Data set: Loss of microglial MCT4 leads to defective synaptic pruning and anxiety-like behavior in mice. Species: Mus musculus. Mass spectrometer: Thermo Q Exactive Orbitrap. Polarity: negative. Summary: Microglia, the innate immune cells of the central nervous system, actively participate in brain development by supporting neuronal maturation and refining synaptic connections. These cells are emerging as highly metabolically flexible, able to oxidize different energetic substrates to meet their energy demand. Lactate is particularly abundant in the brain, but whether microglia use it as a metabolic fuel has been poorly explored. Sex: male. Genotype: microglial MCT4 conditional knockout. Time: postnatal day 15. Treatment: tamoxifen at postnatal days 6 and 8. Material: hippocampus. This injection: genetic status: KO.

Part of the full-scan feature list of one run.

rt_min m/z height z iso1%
3.63 118.917 1.6e4 - -
3.64 248.034 6.1e3 - -
3.64 108.032 6.0e3 - -
3.64 176.093 5.6e3 - -
3.65 136.862 1.1e4 - -
3.66 215.104 7.2e3 - -
3.66 513.358 6.5e3 - -
3.66 164.082 4.6e3 - -
3.69 369.257 7.5e3 - -
3.69 125.899 9.2e4 - -
3.69 132.866 3.0e4 - -
3.69 116.922 2.7e4 - -
3.69 96.008 2.5e4 - -
3.69 108.038 2.1e4 - -
3.69 99.924 1.9e4 - -
3.69 158.870 1.9e4 - -
3.69 134.864 1.8e4 - -
3.69 160.867 1.2e4 - -
3.69 123.038 8.8e3 - -
3.69 187.081 8.1e3 - -
3.69 167.020 6.5e3 - -
3.69 105.019 5.9e3 - -
3.69 191.093 5.7e3 - -
3.70 102.008 4.2e4 - -
3.70 147.945 9.7e3 - -
3.71 122.071 1.0e4 - -
3.71 132.928 1.0e4 - -
3.72 679.547 3.7e4 - -
3.72 130.930 3.2e4 - -
3.72 653.458 1.4e4 - -
3.72 80.915 5.4e3 - -
3.73 443.242 5.7e4 1 22
3.73 425.185 4.1e4 - -
3.73 641.569 2.1e4 1 49
3.73 547.421 2.0e4 - -
3.73 387.293 1.7e4 - -
3.73 393.296 1.2e4 - -
3.73 87.007 1.0e5 - -
3.73 143.070 9.4e4 - -
3.73 245.103 9.1e4 - -
3.73 173.044 8.0e4 - -
3.73 593.372 7.8e4 1 45
3.73 98.023 6.4e4 - -
3.73 248.080 5.6e4 - -
3.73 187.060 5.1e4 - -
3.73 365.164 4.8e4 - -
3.73 97.064 4.7e4 - -
3.73 617.482 4.5e4 1 48
3.73 180.033 4.4e4 - -
3.73 112.998 4.2e4 - -
3.73 403.324 3.7e4 - -
3.73 289.129 3.7e4 - -
3.73 229.108 3.7e4 - -
3.73 227.092 3.6e4 - -
3.73 253.217 3.4e4 - -
3.73 738.509 3.4e4 1 40
3.73 111.007 3.1e4 - -
3.73 99.044 3.1e4 - -
3.73 611.383 3.1e4 1 49
3.73 125.059 3.0e4 - -
3.73 461.349 3.0e4 - -
3.73 154.050 2.9e4 - -
3.73 114.018 2.9e4 - -
3.73 407.265 2.8e4 - -
3.73 449.294 2.6e4 1 30
3.73 331.140 2.3e4 - -
3.73 107.922 2.3e4 - -
3.73 227.041 2.3e4 - -
3.73 241.217 2.2e4 - -
3.73 301.094 2.0e4 - -
3.73 164.034 2.0e4 - -
3.73 239.092 2.0e4 - -
3.73 199.060 2.0e4 - -
3.73 453.270 1.9e4 - -
3.73 216.051 1.9e4 - -
3.73 222.120 1.9e4 - -
3.73 279.233 1.8e4 - -
3.73 139.937 1.8e4 - -
3.73 345.155 1.8e4 - -
3.73 794.546 1.6e4 - -
3.73 237.098 1.6e4 - -
3.73 155.978 1.6e4 - -
3.73 155.070 1.5e4 - -
3.73 161.099 1.5e4 - -
3.73 779.569 1.4e4 - -
3.73 303.108 1.4e4 - -
3.73 224.067 1.4e4 - -
3.73 403.288 1.3e4 - -
3.73 123.044 1.3e4 - -
3.73 269.249 1.3e4 - -
3.73 300.098 1.2e4 - -
3.73 247.118 1.2e4 - -
3.73 225.113 1.1e4 - -
3.73 297.243 1.1e4 - -
3.73 233.102 1.1e4 - -
3.73 373.187 1.0e4 - -
3.73 421.148 1.0e4 - -
3.73 111.044 1.0e4 - -
3.73 331.176 9.9e3 - -
3.74 762.506 1.0e5 1 45
